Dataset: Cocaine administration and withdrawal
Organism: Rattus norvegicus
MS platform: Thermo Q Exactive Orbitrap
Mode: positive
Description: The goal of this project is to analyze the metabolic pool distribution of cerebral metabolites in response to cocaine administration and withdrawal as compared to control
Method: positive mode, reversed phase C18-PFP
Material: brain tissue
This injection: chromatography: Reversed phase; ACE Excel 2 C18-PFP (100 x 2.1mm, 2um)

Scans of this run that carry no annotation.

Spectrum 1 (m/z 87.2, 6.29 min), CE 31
{"ions": [[55.1, 44], [69.2, 100]]}

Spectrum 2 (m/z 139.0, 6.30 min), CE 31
{"ions": [[107.1, 66], [121.1, 100], [125.0, 12], [139.0, 12]]}

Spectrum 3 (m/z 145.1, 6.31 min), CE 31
{"ions": [[85.1, 43], [99.1, 21], [127.0, 100]]}

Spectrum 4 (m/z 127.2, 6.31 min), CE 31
{"ions": [[71.2, 5], [82.1, 5], [84.1, 8], [85.2, 15], [95.0, 11], [99.1, 26], [100.2, 6], [108.1, 19], [109.1, 100], [110.1, 8], [127.1, 17]]}

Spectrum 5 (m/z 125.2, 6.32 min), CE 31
{"ions": [[93.1, 11], [107.1, 100], [125.1, 10]]}

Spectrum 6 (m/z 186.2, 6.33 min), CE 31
{"ions": [[110.1, 47], [126.2, 6], [139.1, 6], [140.1, 8], [153.9, 100], [157.1, 8], [167.1, 36], [168.1, 17], [169.0, 17], [170.0, 6], [171.7, 5]]}

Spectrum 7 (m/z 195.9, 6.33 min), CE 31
{"ions": [[164.0, 100]]}

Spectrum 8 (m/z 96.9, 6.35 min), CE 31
{"ions": [[68.2, 5], [69.1, 100], [70.1, 9], [79.1, 19]]}

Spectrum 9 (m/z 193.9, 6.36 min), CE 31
{"ions": [[146.9, 13], [148.0, 7], [149.0, 23], [150.1, 4], [152.2, 9], [161.1, 16], [162.0, 100], [165.0, 10], [166.1, 7], [175.0, 14], [176.1, 13], [180.0, 5]]}

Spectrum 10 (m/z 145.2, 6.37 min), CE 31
{"ions": [[85.1, 51], [99.1, 21], [127.0, 100]]}

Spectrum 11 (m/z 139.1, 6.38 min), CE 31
{"ions": [[107.0, 48], [121.1, 100], [125.0, 9], [139.0, 9]]}

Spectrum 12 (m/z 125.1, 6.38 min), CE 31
{"ions": [[93.1, 12], [107.1, 100], [125.1, 10]]}

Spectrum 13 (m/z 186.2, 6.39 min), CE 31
{"ions": [[110.1, 100], [111.2, 10], [123.1, 8], [126.1, 10], [139.1, 13], [140.2, 15], [141.0, 11], [143.1, 10], [149.2, 5], [151.2, 5], [153.3, 7], [153.9, 34], [155.0, 9], [157.0, 20], [158.1, 10], [167.0, 79], [168.1, 47], [169.0, 53], [170.0, 30]]}

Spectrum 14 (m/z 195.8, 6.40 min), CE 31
{"ions": [[164.1, 100]]}

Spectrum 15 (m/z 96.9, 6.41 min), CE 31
{"ions": [[55.1, 47], [68.6, 22], [69.3, 70], [79.2, 100]]}

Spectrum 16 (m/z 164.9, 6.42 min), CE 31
{"ions": [[118.0, 23], [132.0, 100], [133.0, 79], [134.0, 60], [149.9, 6]]}

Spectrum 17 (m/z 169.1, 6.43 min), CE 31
{"ions": [[107.1, 6], [109.3, 5], [123.1, 16], [125.1, 6], [126.1, 4], [137.0, 55], [140.1, 6], [141.1, 54], [150.3, 20], [151.1, 100], [152.1, 11]]}

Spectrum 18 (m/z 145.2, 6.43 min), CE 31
{"ions": [[85.1, 36], [99.1, 23], [127.0, 100]]}

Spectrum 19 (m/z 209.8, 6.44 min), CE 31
{"ions": [[139.2, 8], [163.0, 13], [164.1, 8], [167.1, 8], [177.1, 7], [177.9, 100], [180.1, 6], [182.0, 5], [191.1, 7], [192.1, 8]]}

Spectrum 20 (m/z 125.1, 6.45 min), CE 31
{"ions": [[93.1, 11], [107.0, 100], [125.0, 10]]}

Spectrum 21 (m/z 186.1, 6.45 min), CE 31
{"ions": [[95.0, 5], [104.2, 6], [110.1, 99], [111.1, 10], [120.1, 6], [123.2, 7], [126.1, 12], [138.1, 6], [139.1, 15], [140.1, 15], [141.1, 7], [143.1, 16], [149.1, 8], [151.1, 7], [153.2, 12], [154.0, 22], [157.1, 21], [158.1, 11], [167.1, 100], [168.1, 45], [169.1, 57], [170.0, 48]]}

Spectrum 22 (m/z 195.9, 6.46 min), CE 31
{"ions": [[164.1, 100]]}

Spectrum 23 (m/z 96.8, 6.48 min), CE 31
{"ions": [[55.2, 9], [69.1, 48], [79.1, 100]]}

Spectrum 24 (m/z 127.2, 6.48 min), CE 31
{"ions": [[71.1, 5], [81.1, 5], [82.1, 5], [84.1, 6], [85.1, 8], [95.1, 7], [99.1, 17], [100.1, 6], [108.1, 12], [109.1, 100], [110.1, 7], [127.0, 14]]}

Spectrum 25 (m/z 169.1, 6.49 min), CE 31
{"ions": [[107.2, 7], [109.1, 6], [123.1, 18], [136.9, 42], [140.1, 9], [141.2, 54], [150.2, 19], [151.1, 100], [152.0, 7]]}

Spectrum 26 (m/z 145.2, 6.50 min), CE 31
{"ions": [[85.1, 34], [99.1, 27], [127.0, 100]]}

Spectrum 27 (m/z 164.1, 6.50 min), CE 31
{"ions": [[107.1, 7], [117.9, 23], [132.0, 100], [133.9, 63], [149.9, 6]]}

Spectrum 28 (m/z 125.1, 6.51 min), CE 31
{"ions": [[93.1, 11], [107.0, 100], [125.1, 10]]}

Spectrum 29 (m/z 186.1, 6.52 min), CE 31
{"ions": [[95.1, 9], [104.1, 9], [110.1, 89], [111.1, 9], [120.0, 10], [123.2, 15], [126.1, 10], [139.2, 17], [140.1, 19], [141.1, 11], [142.3, 6], [143.1, 16], [149.1, 6], [151.1, 10], [153.0, 9], [153.9, 25], [157.1, 23], [158.1, 11], [167.1, 100], [168.1, 52], [169.1, 80], [170.0, 88]]}

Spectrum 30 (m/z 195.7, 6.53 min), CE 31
{"ions": [[164.0, 100]]}
